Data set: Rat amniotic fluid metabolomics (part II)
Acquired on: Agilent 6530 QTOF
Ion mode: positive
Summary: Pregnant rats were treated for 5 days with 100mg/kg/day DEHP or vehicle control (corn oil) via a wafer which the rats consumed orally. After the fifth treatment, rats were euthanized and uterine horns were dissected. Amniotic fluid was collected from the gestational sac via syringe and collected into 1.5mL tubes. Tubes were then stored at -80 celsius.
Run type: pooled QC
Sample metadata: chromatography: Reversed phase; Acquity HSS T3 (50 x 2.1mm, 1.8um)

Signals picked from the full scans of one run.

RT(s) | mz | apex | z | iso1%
1293 | 518.325 | 1.1e4 | - | -
1293 | 402.264 | 7.0e3 | - | -
1293 | 540.310 | 7.0e3 | 1 | 31
1293 | 278.640 | 5.6e3 | - | -
1293 | 392.744 | 4.6e3 | 2 | 75
1293 | 368.351 | 4.4e3 | - | -
1294 | 284.123 | 3.9e3 | - | -
1294 | 487.273 | 2.3e4 | - | -
1294 | 315.159 | 2.2e4 | 1 | 20
1294 | 471.275 | 1.8e4 | 1 | 35
1294 | 552.260 | 1.1e4 | 1 | 33
1294 | 487.784 | 8.9e3 | 1 | 14
1294 | 104.107 | 8.5e3 | - | -
1294 | 295.608 | 8.3e3 | 2 | 30
1294 | 283.133 | 6.7e3 | 2 | 33
1294 | 548.250 | 4.9e3 | 1 | 34
1294 | 477.774 | 4.6e3 | 1 | 29
1295 | 262.619 | 5.9e3 | - | -
1295 | 255.628 | 4.2e3 | - | -
1295 | 361.236 | 1.7e4 | 1 | 23
1296 | 416.314 | 4.4e3 | - | -
1296 | 542.324 | 1.7e4 | 1 | 32
1296 | 564.307 | 1.2e4 | 1 | 37
1296 | 290.639 | 1.1e4 | 2 | 35
1297 | 301.213 | 5.4e3 | - | -
1297 | 311.197 | 5.3e3 | - | -
1297 | 255.230 | 4.9e3 | - | -
1297 | 477.256 | 1.4e4 | - | -
1297 | 445.311 | 1.3e4 | 1 | 24
1297 | 431.251 | 8.0e3 | - | -
1297 | 397.239 | 4.2e3 | - | -
1298 | 295.226 | 2.1e4 | 1 | 24
1298 | 323.254 | 6.7e3 | - | -
1298 | 351.189 | 2.7e4 | - | -
1298 | 277.216 | 1.1e4 | 1 | 20
1298 | 671.417 | 4.5e3 | 1 | 40
1298 | 176.097 | 4.1e3 | - | -
1299 | 293.210 | 8.0e3 | - | -
1299 | 337.239 | 7.5e3 | 1 | 31
1299 | 281.216 | 5.7e3 | - | -
1299 | 500.279 | 5.3e3 | - | -
1299 | 443.278 | 4.7e3 | 1 | 36
1299 | 286.225 | 4.1e3 | - | -
1299 | 266.639 | 2.6e4 | 2 | 31
1299 | 516.306 | 2.3e4 | 1 | 32
1300 | 489.338 | 1.0e4 | - | -
1300 | 323.248 | 6.3e3 | - | -
1300 | 116.986 | 1.2e4 | - | -
1300 | 551.197 | 1.1e4 | - | -
1300 | 315.195 | 1.1e4 | - | -
1300 | 263.133 | 9.1e3 | 1 | 19
1300 | 307.232 | 5.2e3 | - | -
1300 | 375.251 | 4.7e3 | - | -
1300 | 304.159 | 4.2e3 | - | -
1301 | 405.261 | 1.5e4 | 1 | 28
1301 | 452.372 | 4.9e3 | - | -
1301 | 183.096 | 4.1e3 | - | -
1302 | 332.279 | 1.0e4 | - | -
1302 | 314.202 | 7.5e3 | 2 | 36
1302 | 429.296 | 6.8e3 | - | -
1302 | 511.328 | 5.3e3 | - | -
1302 | 487.301 | 4.1e3 | 1 | 45
1303 | 183.602 | 2.5e4 | 2 | 22
1303 | 256.086 | 2.3e4 | 1 | 11
1303 | 215.059 | 2.1e4 | 1 | 10
1303 | 287.221 | 1.9e4 | 1 | 22
1303 | 69.070 | 1.7e4 | - | -
1303 | 204.115 | 1.2e4 | 2 | 23
1303 | 332.281 | 1.1e4 | - | -
1303 | 325.182 | 1.0e4 | - | -
1303 | 533.366 | 8.7e3 | 1 | 34
1303 | 389.155 | 8.4e3 | - | -
1303 | 318.264 | 8.2e3 | - | -
1303 | 297.242 | 7.7e3 | - | -
1303 | 168.031 | 6.3e3 | - | -
1303 | 306.698 | 5.3e3 | - | -
1303 | 645.400 | 4.3e3 | 1 | 44
1303 | 397.307 | 4.1e3 | - | -
1303 | 163.088 | 3.9e3 | - | -
1303 | 236.641 | 1.6e4 | - | -
1303 | 320.231 | 7.8e3 | - | -
1303 | 484.322 | 7.2e3 | 1 | 37
1304 | 431.251 | 1.7e4 | 1 | 27
1304 | 449.289 | 1.7e4 | 1 | 31
1304 | 369.384 | 1.7e4 | 1 | 24
1304 | 227.636 | 7.3e3 | 2 | 32
1304 | 421.748 | 5.7e3 | - | -
1304 | 474.786 | 4.4e3 | 2 | 93
1305 | 279.147 | 1.3e4 | - | -
1305 | 577.390 | 5.2e3 | - | -
1305 | 191.607 | 1.2e4 | - | -
1305 | 455.323 | 1.1e4 | 1 | 33
1305 | 438.757 | 9.5e3 | 1 | 27
1305 | 451.264 | 8.4e3 | 2 | 36
1305 | 679.425 | 8.0e3 | - | -
1305 | 247.147 | 6.6e3 | 2 | 32
1305 | 379.163 | 4.4e3 | - | -
1306 | 477.316 | 2.0e4 | 1 | 29
1306 | 450.757 | 1.5e4 | 1 | 20
1306 | 285.138 | 1.3e4 | - | -
1306 | 383.198 | 1.2e4 | 1 | 29
1306 | 365.211 | 1.2e4 | - | -
1306 | 327.153 | 7.4e3 | - | -
1306 | 140.583 | 5.5e3 | - | -
1306 | 559.369 | 5.4e3 | - | -
1306 | 391.250 | 4.6e3 | - | -
1306 | 239.133 | 2.6e4 | 1 | 15
1306 | 339.160 | 2.4e4 | 1 | 22
1306 | 476.279 | 9.4e3 | - | -
1306 | 298.136 | 6.6e3 | - | -
1306 | 549.302 | 5.3e3 | 2 | 48
1306 | 326.171 | 4.4e3 | - | -
1306 | 685.439 | 4.1e3 | 1 | 70
1306 | 296.133 | 4.1e3 | - | -
1306 | 300.129 | 4.1e3 | - | -
1307 | 473.254 | 2.4e4 | 1 | 30
1307 | 493.312 | 1.7e4 | - | -
1307 | 385.379 | 1.3e4 | 1 | 27
1307 | 257.226 | 1.1e4 | 1 | 29
1307 | 515.770 | 5.6e3 | - | -
1307 | 394.327 | 5.3e3 | - | -
1307 | 503.338 | 4.7e3 | - | -
1307 | 689.396 | 4.2e3 | 1 | 44
1307 | 265.626 | 1.1e4 | 2 | 31
1307 | 512.335 | 1.1e4 | - | -
1307 | 534.319 | 8.0e3 | - | -
1307 | 535.225 | 7.5e3 | 1 | 38
1307 | 275.644 | 6.7e3 | - | -
1307 | 307.234 | 4.9e3 | - | -
1307 | 335.238 | 4.5e3 | - | -
1307 | 385.234 | 4.2e3 | - | -
1307 | 535.313 | 4.1e3 | - | -
1308 | 500.281 | 1.3e4 | - | -
1308 | 459.239 | 1.0e4 | - | -
1308 | 269.618 | 6.0e3 | - | -
1308 | 501.293 | 5.3e3 | 1 | 31
1308 | 483.320 | 5.5e3 | - | -
1308 | 286.235 | 5.4e3 | - | -
1309 | 482.324 | 1.8e4 | 1 | 30
1309 | 537.338 | 1.5e4 | 1 | 31
1309 | 337.229 | 1.5e4 | - | -
1309 | 504.309 | 1.3e4 | - | -
1309 | 281.245 | 1.1e4 | - | -
1309 | 260.640 | 1.0e4 | - | -
1309 | 283.230 | 8.2e3 | - | -
1309 | 505.335 | 6.4e3 | - | -
1309 | 140.961 | 4.1e3 | - | -
1309 | 521.330 | 3.9e3 | - | -
1309 | 171.094 | 7.6e3 | - | -
1309 | 373.236 | 5.6e3 | - | -
1309 | 299.257 | 5.5e3 | 1 | 25
1309 | 439.261 | 4.1e3 | - | -
1310 | 426.757 | 2.0e4 | 2 | 52
1310 | 415.763 | 6.2e3 | 1 | 20
1310 | 311.217 | 5.8e3 | 1 | 20
1310 | 513.298 | 3.0e4 | 2 | 60
1310 | 275.627 | 1.3e4 | - | -
1310 | 578.279 | 1.2e4 | 1 | 32
1310 | 104.107 | 1.0e4 | - | -
1310 | 425.218 | 1.0e4 | - | -
1310 | 308.616 | 6.6e3 | 2 | 34
1310 | 274.627 | 6.1e3 | - | -
1310 | 276.626 | 5.7e3 | - | -
1310 | 574.269 | 5.3e3 | 1 | 41
1310 | 268.638 | 4.8e3 | - | -
1310 | 532.280 | 4.5e3 | - | -
1310 | 584.295 | 4.1e3 | 1 | 42
1311 | 581.367 | 9.6e3 | 1 | 37
1311 | 399.256 | 5.4e3 | - | -
1312 | 417.752 | 2.2e4 | 2 | 49
1312 | 295.224 | 8.6e3 | - | -
1312 | 452.280 | 7.4e3 | - | -
1312 | 255.231 | 4.2e3 | - | -
1312 | 445.731 | 4.0e3 | 1 | 39
1312 | 417.749 | 2.1e4 | 2 | 51
1312 | 337.236 | 1.3e4 | - | -
1312 | 353.266 | 8.4e3 | - | -
1312 | 505.346 | 8.3e3 | - | -
1312 | 625.391 | 7.0e3 | 1 | 41
1312 | 427.763 | 7.0e3 | 2 | 51
1312 | 429.268 | 4.7e3 | - | -
1312 | 577.866 | 4.6e3 | 1 | 53
1312 | 852.505 | 4.3e3 | 1 | 63
1312 | 268.211 | 4.1e3 | - | -
1313 | 477.319 | 2.7e4 | 1 | 28
1313 | 191.607 | 1.5e4 | 2 | 33
1313 | 377.164 | 1.4e4 | 1 | 27
1313 | 679.423 | 9.6e3 | 1 | 43
1313 | 325.214 | 8.8e3 | 1 | 25
1313 | 379.171 | 7.7e3 | - | -
1313 | 681.434 | 5.8e3 | 1 | 41
1313 | 141.090 | 4.2e3 | - | -
1313 | 586.869 | 4.0e3 | 2 | 115
1313 | 362.221 | 4.0e3 | - | -
1313 | 361.210 | 1.6e4 | - | -
1313 | 393.229 | 7.2e3 | 1 | 35
1313 | 247.148 | 6.5e3 | 2 | 28
1313 | 551.335 | 4.1e3 | - | -
1313 | 437.322 | 3.9e3 | - | -
1314 | 329.248 | 2.9e4 | 1 | 26
1314 | 453.297 | 2.6e4 | 1 | 31
1314 | 331.227 | 9.0e3 | - | -
1314 | 443.298 | 8.1e3 | 1 | 30
1314 | 469.267 | 6.3e3 | 1 | 34
1314 | 469.358 | 4.6e3 | 1 | 35
1314 | 675.284 | 4.2e3 | - | -
1314 | 327.248 | 2.3e4 | - | -
1314 | 126.989 | 1.6e4 | - | -
1314 | 385.214 | 1.1e4 | - | -
1314 | 323.253 | 7.4e3 | - | -
1314 | 454.386 | 7.1e3 | - | -
1314 | 392.312 | 6.3e3 | - | -
1314 | 349.238 | 5.3e3 | - | -
1314 | 669.416 | 4.6e3 | 1 | 46
1314 | 503.329 | 4.3e3 | - | -
1315 | 99.969 | 1.3e4 | - | -
1315 | 395.275 | 1.0e4 | - | -
1315 | 297.242 | 1.0e4 | - | -
1315 | 355.230 | 7.4e3 | - | -
1315 | 515.281 | 5.2e3 | - | -
1315 | 277.213 | 4.7e3 | - | -
1315 | 192.613 | 4.5e3 | - | -
1315 | 353.264 | 6.9e3 | - | -
1316 | 526.308 | 1.5e4 | 2 | 65
1316 | 487.323 | 9.8e3 | 1 | 34
1316 | 440.772 | 9.5e3 | 2 | 52
1316 | 600.281 | 7.5e3 | 1 | 40
1316 | 415.319 | 5.8e3 | - | -
1316 | 430.759 | 4.2e3 | - | -
1317 | 604.294 | 2.3e4 | 1 | 33
1317 | 798.977 | 1.7e4 | 2 | 92
1317 | 289.632 | 1.4e4 | 1 | 25
1317 | 321.624 | 9.4e3 | 2 | 44
1317 | 281.646 | 9.0e3 | 2 | 33
1317 | 558.297 | 8.6e3 | 1 | 53
1317 | 397.308 | 7.5e3 | 1 | 35
1317 | 452.774 | 7.3e3 | - | -
1317 | 372.528 | 6.8e3 | 3 | 57
1317 | 801.982 | 6.2e3 | 2 | 90
1317 | 240.100 | 6.0e3 | - | -
1317 | 287.134 | 5.1e3 | - | -
1317 | 288.634 | 2.9e4 | 2 | 35
1317 | 341.265 | 1.2e4 | 1 | 23
1317 | 548.302 | 1.1e4 | - | -
1317 | 287.634 | 1.1e4 | 2 | 30
1317 | 573.309 | 8.7e3 | 2 | 52
1317 | 271.658 | 4.8e3 | 2 | 55
1318 | 371.277 | 1.8e4 | 1 | 20
1318 | 104.107 | 1.5e4 | - | -
1318 | 810.980 | 9.3e3 | 2 | 93
1318 | 779.970 | 4.7e3 | - | -
1318 | 561.304 | 4.5e3 | 2 | 41
1318 | 518.303 | 9.9e3 | - | -
1318 | 518.795 | 5.3e3 | - | -
1318 | 823.481 | 4.5e3 | - | -
1318 | 791.973 | 4.1e3 | 2 | 92
1319 | 258.625 | 1.9e4 | 2 | 28
1319 | 563.314 | 1.5e4 | 2 | 65
1319 | 532.311 | 1.4e4 | 2 | 68
1319 | 500.278 | 1.2e4 | - | -
1319 | 300.634 | 1.2e4 | - | -
1319 | 530.292 | 1.1e4 | 2 | 67
1319 | 341.210 | 9.2e3 | - | -
1319 | 509.336 | 9.0e3 | - | -
1319 | 501.297 | 8.5e3 | 2 | 39
1319 | 628.293 | 8.2e3 | 1 | 43
1319 | 301.633 | 5.4e3 | 2 | 45
1319 | 269.626 | 4.3e3 | - | -
1319 | 572.300 | 4.1e3 | - | -
1319 | 303.647 | 2.1e4 | 2 | 41
1319 | 531.338 | 8.6e3 | - | -
1319 | 333.624 | 4.7e3 | - | -
1319 | 624.283 | 4.0e3 | - | -
1320 | 524.278 | 2.2e4 | - | -
1320 | 415.304 | 2.0e4 | 1 | 26
1320 | 363.310 | 1.1e4 | 1 | 21
1320 | 447.268 | 5.9e3 | 1 | 32
1320 | 195.122 | 5.4e3 | - | -
1320 | 380.334 | 5.0e3 | - | -
1320 | 477.312 | 3.8e3 | - | -
1320 | 548.281 | 7.4e3 | - | -
1320 | 201.133 | 5.4e3 | - | -
1320 | 497.200 | 4.3e3 | - | -
1321 | 282.625 | 1.8e4 | - | -
1321 | 525.290 | 5.9e3 | - | -
1321 | 140.962 | 4.2e3 | - | -
1321 | 145.954 | 1.5e4 | 1 | 10
1321 | 101.965 | 5.2e3 | - | -
1322 | 223.146 | 2.4e4 | 2 | 23
1322 | 459.327 | 2.3e4 | 1 | 26
1322 | 407.337 | 2.2e4 | 1 | 28
1322 | 491.293 | 2.0e4 | 1 | 29
1322 | 424.364 | 1.4e4 | - | -
1322 | 140.994 | 1.2e4 | - | -
1322 | 239.150 | 9.7e3 | - | -
1322 | 425.359 | 4.4e3 | - | -
1322 | 353.258 | 3.9e3 | - | -
1322 | 299.257 | 7.2e3 | - | -
1322 | 189.620 | 7.2e3 | - | -
1322 | 505.335 | 5.7e3 | - | -
1322 | 439.321 | 5.6e3 | - | -
1322 | 142.989 | 5.6e3 | - | -
1322 | 169.106 | 5.5e3 | - | -
1322 | 335.252 | 5.0e3 | - | -
1323 | 535.317 | 2.2e4 | 1 | 33
1323 | 306.175 | 1.9e4 | - | -
1323 | 281.247 | 1.7e4 | 1 | 25
1323 | 267.172 | 1.7e4 | - | -
1323 | 324.148 | 1.3e4 | - | -
1323 | 359.223 | 1.0e4 | - | -
1323 | 315.232 | 9.4e3 | - | -
1323 | 307.226 | 9.3e3 | - | -
1323 | 387.254 | 8.8e3 | - | -
1323 | 326.147 | 5.5e3 | - | -
1323 | 168.984 | 5.1e3 | - | -
1323 | 468.390 | 2.5e4 | 1 | 30
1323 | 451.364 | 2.3e4 | 1 | 31
1323 | 512.416 | 1.6e4 | - | -
1323 | 495.389 | 1.1e4 | - | -
1323 | 579.342 | 1.1e4 | - | -
1323 | 428.774 | 7.3e3 | - | -
1323 | 489.321 | 4.8e3 | - | -
1324 | 104.107 | 2.4e4 | - | -
1324 | 550.302 | 1.9e4 | 2 | 56
1324 | 289.632 | 1.7e4 | 1 | 22
1324 | 287.634 | 1.2e4 | - | -
1324 | 281.645 | 1.2e4 | - | -
1324 | 558.296 | 1.1e4 | 2 | 37
1324 | 372.526 | 1.0e4 | - | -
1324 | 287.132 | 8.3e3 | - | -
1324 | 504.822 | 8.3e3 | - | -
1324 | 271.658 | 7.1e3 | 2 | 35
1324 | 526.833 | 5.4e3 | - | -
1324 | 623.438 | 1.5e4 | 1 | 38
1324 | 801.981 | 1.3e4 | 2 | 70
1324 | 807.964 | 1.3e4 | 2 | 79
1324 | 546.796 | 6.7e3 | - | -
1324 | 832.967 | 5.6e3 | 2 | 96
1324 | 547.799 | 5.5e3 | - | -
1324 | 556.441 | 5.2e3 | 1 | 45
1325 | 560.298 | 1.4e4 | 2 | 63
1325 | 559.298 | 7.2e3 | 2 | 46
1325 | 806.962 | 4.8e3 | 2 | 71
1325 | 533.345 | 4.7e3 | - | -
1325 | 819.963 | 8.4e3 | 2 | 84
1325 | 831.962 | 3.8e3 | 2 | 88
1326 | 822.977 | 2.8e4 | 2 | 87
1326 | 834.976 | 7.9e3 | 2 | 96
1326 | 454.726 | 4.0e3 | - | -
1326 | 249.113 | 3.1e4 | 1 | 15
1326 | 997.626 | 2.6e4 | 1 | 54
1326 | 149.023 | 2.5e4 | - | -
1326 | 590.322 | 2.1e4 | - | -
1326 | 456.739 | 1.5e4 | 2 | 59
1326 | 231.102 | 1.4e4 | 1 | 17
1326 | 167.032 | 1.3e4 | - | -
1326 | 801.966 | 1.3e4 | 2 | 86
1326 | 813.978 | 7.6e3 | 2 | 84
1326 | 575.312 | 6.8e3 | 2 | 68
1326 | 609.831 | 5.9e3 | - | -
1326 | 628.293 | 3.9e3 | - | -
1327 | 530.291 | 2.8e4 | 2 | 55
1327 | 500.277 | 1.9e4 | 1 | 27
1327 | 789.961 | 1.5e4 | 2 | 98
1327 | 144.019 | 1.1e4 | - | -
1327 | 258.625 | 9.5e3 | 2 | 29
1327 | 303.647 | 9.4e3 | 2 | 36
1327 | 415.144 | 6.2e3 | - | -
1327 | 433.116 | 6.1e3 | 1 | 27
1327 | 591.399 | 6.0e3 | - | -
1327 | 269.247 | 5.2e3 | - | -
1327 | 635.434 | 4.6e3 | - | -
1327 | 83.086 | 4.3e3 | - | -
1327 | 432.739 | 2.5e4 | 2 | 53
1327 | 605.423 | 2.4e4 | 1 | 33
1327 | 777.962 | 1.7e4 | - | -
1327 | 973.627 | 1.0e4 | 1 | 60
1327 | 270.624 | 1.0e4 | - | -
1327 | 282.625 | 5.5e3 | - | -
1327 | 309.238 | 4.2e3 | - | -
1327 | 537.796 | 4.1e3 | - | -
1328 | 536.298 | 1.4e4 | 2 | 51
1328 | 506.291 | 1.3e4 | 2 | 59
1328 | 680.408 | 9.0e3 | 2 | 80
1328 | 537.302 | 8.1e3 | - | -
1328 | 184.074 | 8.1e3 | - | -
1328 | 649.449 | 7.5e3 | 1 | 43
1328 | 538.300 | 6.4e3 | 2 | 49
1328 | 995.621 | 5.5e3 | 1 | 59
1328 | 776.963 | 5.3e3 | 2 | 62
1328 | 783.962 | 5.0e3 | 2 | 81
1328 | 522.800 | 4.7e3 | - | -
1328 | 795.963 | 4.7e3 | 2 | 83
1328 | 779.466 | 4.0e3 | - | -
1328 | 788.966 | 3.9e3 | 2 | 65
1328 | 525.294 | 1.6e4 | 2 | 32
1328 | 524.799 | 1.2e4 | 1 | 44
1328 | 277.632 | 8.0e3 | 2 | 27
1328 | 753.953 | 7.1e3 | 2 | 85
1328 | 796.966 | 7.0e3 | 2 | 86
